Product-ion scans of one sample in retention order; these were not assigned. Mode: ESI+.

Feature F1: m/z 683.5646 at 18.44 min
{"ions": [[665.454, 31], [633.410, 31], [625.514, 92], [607.427, 54], [498.436, 25], [354.382, 20], [296.268, 28], [294.236, 100], [286.215, 22], [282.200, 20], [280.210, 35], [276.148, 27], [256.237, 22], [198.082, 37]]}

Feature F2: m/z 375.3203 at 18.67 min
{"ions": [[284.250, 7], [261.243, 4], [217.124, 43], [216.185, 52], [188.083, 99], [173.175, 16], [172.084, 100], [171.095, 27], [170.188, 11], [155.016, 27], [142.039, 29], [135.073, 10], [125.011, 18], [97.104, 6]]}

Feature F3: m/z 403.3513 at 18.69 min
{"ions": [[347.139, 6], [284.266, 100], [283.263, 31], [258.978, 4], [221.010, 6], [197.986, 4], [159.928, 4]]}

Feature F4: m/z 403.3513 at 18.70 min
{"ions": [[403.353, 72], [386.188, 11], [385.293, 41], [344.203, 11], [342.939, 14], [329.231, 20], [284.237, 100], [269.132, 9], [257.176, 6], [254.199, 8], [248.190, 17], [233.165, 10], [216.113, 6], [209.015, 10]]}

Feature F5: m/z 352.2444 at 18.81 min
{"ions": [[352.240, 63], [335.351, 50], [334.291, 100], [317.376, 29], [310.304, 22], [306.202, 9], [289.133, 7], [278.205, 7], [260.149, 11], [210.122, 7], [201.213, 9], [194.008, 12], [193.146, 14], [152.988, 11]]}

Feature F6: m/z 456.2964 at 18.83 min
{"ions": [[358.842, 2], [315.279, 100], [314.276, 27], [313.273, 34], [284.284, 3], [282.281, 3], [184.073, 11], [155.010, 6], [115.095, 2], [105.861, 2], [95.086, 3]]}

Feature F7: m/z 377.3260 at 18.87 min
{"ions": [[361.320, 3], [360.209, 23], [359.254, 100], [333.259, 3], [320.879, 4], [319.128, 3], [278.123, 3], [271.231, 4], [232.977, 3], [222.116, 10], [206.028, 3], [195.152, 17], [183.148, 4], [177.041, 5]]}

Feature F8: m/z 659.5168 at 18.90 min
{"ions": [[650.873, 8], [642.496, 100], [641.370, 34], [612.555, 7], [601.536, 11], [600.365, 12], [598.229, 23], [574.249, 24], [572.364, 8], [542.338, 12], [460.296, 81], [459.319, 47], [348.341, 6], [184.039, 27]]}

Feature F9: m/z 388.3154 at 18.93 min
{"ions": [[371.178, 29], [358.317, 10], [343.181, 100], [342.421, 10], [325.028, 32], [318.890, 6], [307.290, 19], [297.097, 9], [274.215, 14], [230.123, 11], [229.195, 13], [218.124, 10], [182.146, 8], [141.091, 8]]}

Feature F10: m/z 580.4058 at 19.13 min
{"ions": [[562.330, 12], [535.233, 3], [524.197, 2], [522.371, 100], [519.161, 3], [498.266, 2], [439.365, 19], [364.222, 6], [184.032, 26]]}

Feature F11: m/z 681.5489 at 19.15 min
{"ions": [[672.769, 6], [663.496, 18], [623.476, 100], [605.425, 10], [587.407, 5], [583.474, 5], [402.289, 6], [341.271, 4], [310.286, 6], [296.196, 6], [294.344, 7], [292.203, 19], [285.260, 4], [280.302, 7]]}

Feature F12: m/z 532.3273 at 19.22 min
{"ions": [[487.296, 28], [431.233, 49], [391.311, 100], [390.307, 17], [389.304, 20], [375.171, 33]]}

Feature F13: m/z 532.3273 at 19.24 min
{"ions": [[515.529, 3], [514.354, 13], [487.324, 93], [474.274, 2], [431.264, 25], [415.164, 3], [391.249, 100], [390.336, 14], [389.298, 23], [354.254, 3], [265.891, 3]]}

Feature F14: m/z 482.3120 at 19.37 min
{"ions": [[465.422, 37], [464.311, 41], [455.476, 3], [439.321, 4], [437.292, 13], [410.432, 4], [384.222, 3], [341.298, 100], [340.317, 29], [339.259, 31], [335.281, 3], [254.131, 3], [253.256, 9], [184.132, 4]]}

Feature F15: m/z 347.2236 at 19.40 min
{"ions": [[330.197, 100], [264.120, 46], [208.194, 3], [206.023, 30], [170.049, 12], [144.141, 2], [142.117, 2]]}

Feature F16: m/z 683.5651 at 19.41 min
{"ions": [[666.383, 23], [665.648, 100], [640.375, 36], [625.586, 82], [624.793, 68], [586.452, 52], [498.456, 42], [497.475, 19], [455.404, 24], [386.434, 27], [354.123, 28], [292.153, 29], [210.158, 29], [172.128, 27]]}

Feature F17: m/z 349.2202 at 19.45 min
{"ions": [[332.127, 100], [331.163, 22], [266.108, 41], [265.087, 7], [264.166, 2], [208.024, 31], [207.017, 7], [205.977, 4], [170.006, 12], [144.148, 2], [142.113, 2]]}

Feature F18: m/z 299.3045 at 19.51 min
{"ions": [[295.789, 17], [282.278, 28], [282.251, 22], [264.239, 23], [254.255, 100], [223.875, 16], [197.977, 14], [106.969, 14]]}

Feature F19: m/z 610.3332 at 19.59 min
{"ions": [[425.325, 100], [418.994, 6], [415.034, 7], [400.984, 11], [355.069, 96], [341.305, 7], [299.061, 19], [285.009, 31], [281.051, 15], [239.094, 13], [221.084, 32], [184.073, 48], [159.065, 8], [149.044, 18]]}

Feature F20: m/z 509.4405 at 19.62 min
{"ions": [[453.220, 10], [389.301, 15], [368.286, 17], [360.344, 9], [348.223, 9], [346.357, 8], [321.028, 18], [223.053, 13], [184.790, 9], [184.073, 100], [171.140, 11], [156.015, 14], [155.010, 88], [106.847, 9]]}

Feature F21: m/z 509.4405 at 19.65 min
{"ions": [[491.301, 25], [477.259, 4], [472.996, 5], [464.388, 9], [453.294, 8], [449.362, 5], [433.320, 7], [422.252, 100], [421.168, 21], [411.336, 10], [397.238, 4], [368.153, 4], [230.207, 20], [184.013, 3]]}

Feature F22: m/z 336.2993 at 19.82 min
{"ions": [[319.242, 100], [318.306, 52], [308.051, 18], [302.139, 30], [293.083, 35], [292.187, 24], [291.126, 13], [273.273, 18], [266.092, 48], [262.126, 21], [235.273, 29], [223.253, 36], [170.119, 11], [123.114, 14]]}

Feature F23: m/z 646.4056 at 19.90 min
{"ions": [[628.471, 6], [618.393, 2], [614.544, 3], [602.189, 2], [587.433, 6], [564.392, 2], [548.460, 4], [466.191, 12], [465.386, 2], [408.284, 3], [377.301, 3], [184.000, 100]]}

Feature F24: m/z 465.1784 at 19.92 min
{"ions": [[447.378, 7], [446.363, 8], [420.251, 2], [419.293, 2], [409.061, 41], [310.383, 2], [258.948, 100], [212.980, 27]]}

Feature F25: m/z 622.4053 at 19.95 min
{"ions": [[604.320, 18], [578.503, 8], [567.424, 8], [566.757, 16], [564.096, 10], [550.241, 13], [526.170, 13], [510.334, 8], [500.089, 8], [496.391, 100], [478.328, 7], [356.159, 9], [281.328, 13], [184.093, 84]]}

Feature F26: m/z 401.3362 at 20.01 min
{"ions": [[383.335, 100], [365.301, 44], [358.293, 13], [348.333, 15], [339.286, 20], [317.319, 31], [270.321, 15], [264.193, 15], [233.028, 16], [223.150, 17], [205.224, 43], [175.069, 18], [159.025, 14], [145.037, 19]]}

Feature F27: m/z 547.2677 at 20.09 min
{"ions": [[530.269, 26], [529.359, 100], [528.499, 28], [502.309, 24], [491.252, 62], [487.285, 14], [449.148, 19], [391.306, 13], [341.212, 15], [340.118, 29], [281.906, 14], [221.920, 15], [220.956, 56], [164.886, 33]]}

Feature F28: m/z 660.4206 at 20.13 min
{"ions": [[642.370, 16], [628.506, 3], [617.393, 2], [601.318, 7], [599.332, 8], [586.313, 3], [575.265, 4], [573.323, 9], [519.361, 9], [506.512, 5], [475.400, 8], [420.280, 4], [266.204, 3], [184.115, 100]]}

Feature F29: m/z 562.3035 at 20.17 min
{"ions": [[553.421, 7], [545.290, 12], [544.347, 32], [543.446, 11], [506.168, 83], [504.241, 37], [502.253, 26], [501.248, 13], [499.341, 10], [433.088, 100], [421.370, 15], [420.491, 6], [366.259, 6], [313.297, 10]]}

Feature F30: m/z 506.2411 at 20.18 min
{"ions": [[488.361, 100], [462.264, 26], [461.426, 26], [460.277, 29], [450.208, 29], [422.447, 39], [419.233, 45], [365.380, 26], [313.285, 24], [302.338, 39], [210.201, 48], [209.257, 27], [198.208, 27], [107.146, 24]]}

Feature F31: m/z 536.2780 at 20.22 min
{"ions": [[503.106, 4], [435.159, 100], [434.156, 40], [433.152, 5], [415.035, 21], [379.096, 24], [378.094, 17], [377.091, 6], [359.028, 5], [299.061, 31], [281.050, 27], [221.084, 4], [184.073, 55], [149.044, 17]]}

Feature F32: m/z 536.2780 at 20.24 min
{"ions": [[519.145, 52], [518.326, 29], [503.081, 20], [495.129, 13], [491.280, 14], [490.236, 3], [480.228, 7], [479.237, 3], [435.193, 100], [434.200, 47], [433.187, 6], [281.002, 9], [184.056, 17]]}

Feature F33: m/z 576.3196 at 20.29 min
{"ions": [[263.127, 17], [135.080, 3], [133.065, 16], [129.054, 2], [119.085, 100], [111.044, 2]]}

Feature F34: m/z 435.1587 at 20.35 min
{"ions": [[418.320, 49], [417.333, 15], [379.069, 100], [378.055, 22], [337.202, 28], [324.827, 13], [322.968, 55], [321.999, 8], [320.870, 19], [281.124, 14], [279.101, 8], [246.998, 8], [171.075, 54], [154.026, 18]]}

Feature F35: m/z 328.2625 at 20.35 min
{"ions": [[328.261, 100], [311.237, 59], [293.226, 22], [283.242, 4], [269.226, 16], [227.179, 7], [213.163, 7], [173.132, 9], [161.132, 5], [159.117, 7], [145.101, 6], [133.101, 5], [131.085, 7], [121.101, 5]]}

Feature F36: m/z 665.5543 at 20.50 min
{"ions": [[648.507, 16], [647.517, 33], [642.351, 17], [623.624, 16], [622.159, 28], [609.455, 34], [607.585, 100], [589.618, 43], [567.466, 17], [493.153, 10], [480.401, 26], [437.293, 11], [409.084, 17], [399.362, 14]]}

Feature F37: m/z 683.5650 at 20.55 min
{"ions": [[666.583, 18], [665.298, 15], [625.543, 100], [624.506, 16], [607.515, 21], [596.157, 35], [585.605, 18], [316.249, 38], [296.272, 26], [294.224, 49], [277.184, 20], [276.227, 15], [210.104, 16], [195.022, 19]]}

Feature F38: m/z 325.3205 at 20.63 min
{"ions": [[308.228, 8], [307.287, 62], [293.244, 9], [290.161, 6], [289.202, 12], [280.333, 16], [267.209, 8], [265.297, 8], [253.215, 100], [251.178, 6], [235.210, 20], [217.220, 12], [211.176, 8], [197.116, 6]]}

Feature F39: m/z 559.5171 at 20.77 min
{"ions": [[364.235, 8], [281.205, 100], [280.223, 95], [264.195, 9], [263.191, 13], [246.276, 5], [245.186, 6]]}

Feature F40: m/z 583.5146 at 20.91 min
{"ions": [[565.357, 76], [551.434, 6], [525.080, 5], [523.353, 10], [476.360, 13], [473.188, 16], [453.022, 6], [444.405, 10], [442.476, 100], [433.203, 5], [431.291, 22], [375.764, 7], [341.211, 24], [304.229, 13]]}

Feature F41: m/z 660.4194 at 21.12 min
{"ions": [[660.412, 100], [646.368, 2], [642.614, 4], [641.471, 3], [629.315, 2], [622.547, 2], [616.269, 2], [613.411, 5], [519.326, 5], [506.690, 2], [475.503, 2], [474.284, 2], [243.998, 3], [184.083, 16]]}

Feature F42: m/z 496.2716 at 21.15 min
{"ions": [[478.326, 9], [184.073, 100], [104.107, 38]]}

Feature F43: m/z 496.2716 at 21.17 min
{"ions": [[479.445, 18], [478.383, 100], [460.677, 3], [453.517, 6], [451.405, 13], [436.449, 5], [403.270, 4], [378.418, 3], [366.402, 4], [356.976, 8], [302.323, 4], [280.262, 3], [184.009, 40], [148.918, 3]]}

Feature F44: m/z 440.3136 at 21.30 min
{"ions": [[422.292, 32], [366.266, 16], [365.262, 3], [364.260, 3], [286.300, 45], [285.297, 15], [284.294, 24], [268.290, 100], [267.287, 38], [266.284, 73], [155.010, 3]]}

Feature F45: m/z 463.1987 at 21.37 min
{"ions": [[463.198, 53], [444.394, 5], [420.255, 17], [419.249, 5], [257.033, 100], [243.018, 5], [211.072, 7], [197.020, 12], [193.062, 47], [184.073, 5], [179.046, 10], [177.067, 8], [163.051, 16], [161.036, 10]]}

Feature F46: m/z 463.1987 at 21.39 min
{"ions": [[446.335, 13], [445.402, 30], [420.274, 12], [418.808, 8], [407.276, 5], [402.300, 16], [401.345, 5], [305.147, 3], [263.009, 4], [256.928, 100], [242.970, 3], [196.996, 18], [184.052, 5], [178.979, 5]]}

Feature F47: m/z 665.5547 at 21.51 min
{"ions": [[648.528, 16], [647.446, 41], [622.415, 21], [609.473, 41], [607.453, 100], [589.568, 15], [580.378, 12], [568.393, 10], [537.290, 10], [421.473, 11], [418.292, 10], [399.252, 14], [355.269, 10], [184.025, 18]]}

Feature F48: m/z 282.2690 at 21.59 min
{"ions": [[265.191, 100], [264.211, 13], [247.193, 36], [246.181, 7], [245.188, 3]]}

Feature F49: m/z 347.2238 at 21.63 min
{"ions": [[331.275, 18], [330.237, 100], [329.203, 3], [265.295, 10], [264.173, 38], [207.139, 6], [205.990, 31], [204.088, 3], [171.151, 2], [170.141, 14], [144.185, 4]]}

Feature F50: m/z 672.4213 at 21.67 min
{"ions": [[655.526, 34], [654.363, 33], [640.583, 5], [629.295, 20], [623.135, 6], [622.334, 74], [613.400, 16], [611.316, 5], [579.461, 14], [574.468, 14], [549.473, 12], [531.381, 13], [341.345, 5], [184.052, 100]]}

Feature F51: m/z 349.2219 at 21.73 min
{"ions": [[349.218, 33], [332.998, 3], [332.164, 100], [331.262, 9], [266.094, 44], [265.219, 3], [207.998, 34], [206.031, 4], [170.038, 13], [144.102, 3], [142.118, 2]]}

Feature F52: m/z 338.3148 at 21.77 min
{"ions": [[321.307, 100], [320.173, 49], [303.272, 28], [302.321, 13], [296.208, 4], [293.233, 14], [292.249, 5], [278.337, 5], [275.226, 14], [267.242, 14], [251.075, 4], [215.122, 4], [206.167, 6], [168.954, 6]]}

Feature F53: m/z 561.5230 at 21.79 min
{"ions": [[544.455, 20], [543.365, 47], [526.573, 9], [518.620, 9], [501.459, 19], [498.451, 8], [487.229, 8], [459.117, 7], [417.260, 11], [282.298, 38], [281.194, 100], [280.292, 44], [263.257, 10], [246.207, 14]]}

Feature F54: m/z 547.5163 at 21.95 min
{"ions": [[488.282, 67], [487.277, 6], [461.261, 14], [443.252, 3], [342.307, 52], [341.304, 23], [207.997, 7], [184.072, 3], [147.985, 7], [146.981, 100], [104.107, 3]]}

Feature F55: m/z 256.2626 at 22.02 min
{"ions": [[239.173, 100], [238.110, 93], [228.166, 26], [215.167, 11], [209.964, 39], [200.160, 14], [198.067, 33], [195.066, 18], [165.143, 11], [151.021, 16], [144.118, 25], [112.085, 62], [102.085, 46], [87.942, 13]]}

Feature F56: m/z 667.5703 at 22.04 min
{"ions": [[667.573, 100], [652.753, 12], [650.480, 14], [649.465, 8], [623.379, 4], [609.200, 5], [607.429, 6], [587.435, 6], [569.434, 8], [565.394, 6], [555.256, 5], [541.451, 9], [402.085, 6], [395.320, 5]]}

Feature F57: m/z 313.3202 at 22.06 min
{"ions": [[297.103, 20], [296.211, 17], [295.207, 100], [277.188, 16], [257.298, 31], [253.107, 41], [251.050, 37], [241.156, 19], [197.181, 20], [187.041, 23], [183.111, 45], [157.082, 21], [141.162, 21], [138.152, 16]]}

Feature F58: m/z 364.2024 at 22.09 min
{"ions": [[347.151, 100], [346.258, 84], [319.366, 15], [308.220, 8], [301.219, 7], [281.178, 39], [280.157, 26], [266.294, 27], [221.996, 71], [209.151, 15], [208.060, 8], [207.103, 8], [204.053, 8], [179.002, 10]]}

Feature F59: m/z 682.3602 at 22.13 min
{"ions": [[637.303, 46], [581.241, 100], [525.179, 17], [393.085, 4]]}

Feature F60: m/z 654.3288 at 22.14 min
{"ions": [[637.990, 4], [637.227, 67], [611.189, 3], [599.680, 7], [598.339, 100], [595.504, 4], [556.529, 3], [513.448, 3], [370.062, 3], [369.290, 4], [368.122, 4], [339.302, 5], [338.097, 3], [314.190, 7]]}

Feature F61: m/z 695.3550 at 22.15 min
{"ions": [[679.330, 21], [678.390, 100], [664.424, 15], [661.554, 11], [660.429, 15], [652.421, 16], [638.431, 38], [637.263, 79], [611.359, 15], [598.447, 12], [555.431, 27], [511.477, 24], [390.886, 12], [341.353, 19]]}

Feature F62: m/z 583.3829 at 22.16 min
{"ions": [[527.185, 100], [526.182, 28], [471.122, 41], [470.121, 24], [395.091, 55], [394.088, 52], [393.085, 24], [339.028, 57], [338.026, 62], [337.023, 49], [239.046, 16], [219.174, 27], [148.120, 16], [147.117, 23]]}

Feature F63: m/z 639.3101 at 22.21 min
{"ions": [[639.310, 9], [583.248, 100], [582.245, 22], [527.185, 43], [526.183, 20], [525.177, 3], [471.123, 5], [470.120, 3], [395.091, 11], [394.089, 13], [393.086, 6], [339.028, 4], [338.026, 5], [337.023, 6]]}

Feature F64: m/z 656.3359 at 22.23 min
{"ions": [[639.353, 100], [638.435, 10], [515.447, 15], [425.441, 2], [341.313, 5]]}

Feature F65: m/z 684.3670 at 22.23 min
{"ions": [[651.361, 4], [639.311, 44], [638.303, 11], [583.248, 100], [582.246, 37], [561.928, 4], [527.187, 14], [526.177, 12], [525.162, 16], [341.017, 5], [293.932, 4], [255.238, 4], [147.028, 4], [140.825, 4]]}

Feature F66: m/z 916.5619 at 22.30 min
{"ions": [[637.304, 26], [581.241, 100], [525.179, 22], [509.124, 3], [469.096, 5], [393.086, 8], [184.073, 22]]}

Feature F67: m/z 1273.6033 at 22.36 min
{"ions": [[637.961, 3], [637.296, 100], [581.209, 39], [525.206, 16], [469.203, 2]]}

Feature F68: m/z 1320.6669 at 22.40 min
{"ions": [[1232.386, 100], [716.143, 18], [684.224, 15], [456.889, 26]]}

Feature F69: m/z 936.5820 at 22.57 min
{"ions": [[919.489, 22], [918.826, 100], [892.663, 22], [881.472, 45], [877.538, 86], [849.778, 29], [839.917, 23], [821.753, 29], [736.485, 39], [677.560, 23], [617.708, 34], [474.559, 5]]}

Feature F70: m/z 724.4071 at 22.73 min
{"ions": [[706.471, 78], [688.630, 25], [681.584, 19], [664.531, 16], [661.663, 22], [643.612, 25], [626.551, 46], [625.496, 100], [621.457, 16], [587.476, 27], [583.618, 80], [580.378, 18], [491.516, 25], [456.154, 25]]}

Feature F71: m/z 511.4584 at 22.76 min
{"ions": [[494.296, 4], [493.393, 16], [453.118, 2], [435.371, 3], [340.341, 3], [230.106, 100]]}

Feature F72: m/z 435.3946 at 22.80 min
{"ions": [[418.363, 80], [417.416, 6], [400.357, 4], [171.073, 100], [154.062, 43]]}

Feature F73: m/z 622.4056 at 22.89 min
{"ions": [[605.194, 6], [557.684, 6], [524.277, 6], [519.144, 3], [417.235, 4], [342.191, 11], [340.028, 26], [282.307, 3], [265.148, 7], [219.185, 7], [183.984, 100], [161.205, 3]]}

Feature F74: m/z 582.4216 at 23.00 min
{"ions": [[526.182, 100], [525.178, 19], [470.120, 23], [469.118, 8], [397.330, 4], [394.089, 38], [393.085, 29], [338.026, 19], [337.023, 35], [240.050, 6], [239.046, 7], [148.120, 4], [147.117, 7], [104.107, 4]]}

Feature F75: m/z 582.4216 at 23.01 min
{"ions": [[565.429, 2], [564.450, 5], [537.577, 3], [527.062, 11], [526.190, 100], [525.259, 18], [524.382, 43], [441.385, 10], [397.331, 13]]}

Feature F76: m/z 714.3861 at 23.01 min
{"ions": [[669.330, 24], [613.268, 66], [557.206, 51], [501.143, 5], [383.197, 3], [369.182, 100], [313.120, 39], [283.263, 4], [283.109, 15], [245.093, 9], [227.046, 5], [189.031, 5], [184.073, 4], [181.026, 30]]}

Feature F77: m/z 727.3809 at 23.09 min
{"ions": [[727.372, 4], [669.330, 62], [613.268, 48], [569.994, 4], [557.205, 9], [506.351, 7], [501.333, 4], [413.760, 4], [369.182, 16], [263.058, 4], [219.174, 11], [204.837, 4], [184.073, 100], [168.193, 4]]}

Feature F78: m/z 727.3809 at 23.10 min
{"ions": [[710.329, 18], [709.469, 26], [708.410, 28], [684.574, 18], [683.349, 41], [672.318, 16], [669.665, 36], [655.716, 20], [629.716, 79], [628.765, 100], [459.269, 25], [424.281, 15], [364.309, 18], [184.048, 92]]}

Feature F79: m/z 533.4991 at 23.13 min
{"ions": [[524.128, 19], [515.462, 84], [497.564, 29], [487.275, 15], [474.378, 19], [473.322, 41], [392.354, 19], [377.263, 25], [341.298, 39], [296.025, 27], [278.186, 100], [276.066, 17], [164.852, 16], [147.020, 13]]}

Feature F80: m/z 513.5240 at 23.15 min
{"ions": [[496.348, 2], [258.183, 66], [257.194, 100], [256.240, 54]]}

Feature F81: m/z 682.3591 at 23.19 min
{"ions": [[637.303, 12], [581.241, 100], [525.179, 41], [469.116, 6], [393.085, 19], [337.023, 10], [239.046, 3], [184.073, 12]]}

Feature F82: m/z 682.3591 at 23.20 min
{"ions": [[673.508, 58], [665.491, 48], [664.332, 100], [639.196, 57], [636.398, 39], [621.313, 56], [603.640, 22], [601.318, 30], [558.492, 27], [541.428, 65], [502.572, 27], [380.046, 41], [372.104, 27], [341.877, 22]]}

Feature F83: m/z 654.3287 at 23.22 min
{"ions": [[637.413, 47], [636.458, 77], [630.198, 54], [603.299, 50], [599.410, 45], [597.621, 55], [575.426, 60], [554.275, 100], [513.536, 65], [486.387, 42], [433.109, 82], [369.349, 43], [187.058, 57], [157.079, 47]]}

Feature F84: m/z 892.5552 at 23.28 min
{"ions": [[833.464, 12], [751.475, 4], [709.464, 42], [637.298, 29], [636.292, 18], [635.277, 4], [581.240, 38], [525.179, 12], [341.300, 3], [259.202, 2], [257.266, 14], [256.263, 23], [184.073, 100], [133.000, 3]]}

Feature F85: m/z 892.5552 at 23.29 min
{"ions": [[892.567, 23], [875.585, 8], [874.538, 84], [860.670, 8], [856.646, 19], [849.530, 13], [833.421, 85], [805.582, 13], [769.533, 10], [751.431, 12], [707.722, 7], [637.317, 100], [636.404, 13], [524.395, 7]]}

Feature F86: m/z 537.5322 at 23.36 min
{"ions": [[416.036, 18], [415.031, 6], [300.062, 23], [299.061, 21], [282.278, 20], [282.050, 19], [281.051, 11], [256.262, 100], [247.240, 11], [184.071, 6], [161.912, 5], [149.883, 5], [149.044, 20], [111.116, 6]]}

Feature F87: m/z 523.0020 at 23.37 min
{"ions": [[404.882, 9], [404.382, 27], [403.880, 41], [395.877, 23], [395.377, 63], [394.875, 100], [276.252, 2], [267.247, 2], [184.073, 4]]}

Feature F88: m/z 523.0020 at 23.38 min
{"ions": [[506.186, 2], [505.368, 5], [504.282, 5], [403.870, 9], [394.974, 100]]}

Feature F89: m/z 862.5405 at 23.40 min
{"ions": [[844.526, 100], [826.627, 10], [803.469, 10], [775.547, 43], [732.544, 45], [726.502, 37], [718.441, 81], [714.483, 9], [689.495, 11], [688.559, 18], [677.595, 16], [655.610, 7], [478.348, 8], [184.110, 12]]}

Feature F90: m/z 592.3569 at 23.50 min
{"ions": [[575.374, 2], [574.380, 30], [573.471, 4], [549.430, 3], [494.396, 22], [476.306, 6], [451.272, 25], [439.290, 100], [392.340, 2], [364.199, 15], [341.275, 36], [326.023, 8], [308.032, 4], [183.998, 4]]}

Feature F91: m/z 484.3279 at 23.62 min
{"ions": [[343.310, 100], [342.307, 21], [341.304, 32], [312.316, 3], [184.073, 5], [155.010, 3]]}

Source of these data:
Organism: Mus musculus
MS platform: LTQ Orbitrap Velos
Time: 2 days
Material: brain cortex
Extract: MPLEx chloroform/methanol, lipid phase
Strain: C57BL/6J
Method: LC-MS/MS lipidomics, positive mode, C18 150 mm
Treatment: mock (PBS)
Dataset: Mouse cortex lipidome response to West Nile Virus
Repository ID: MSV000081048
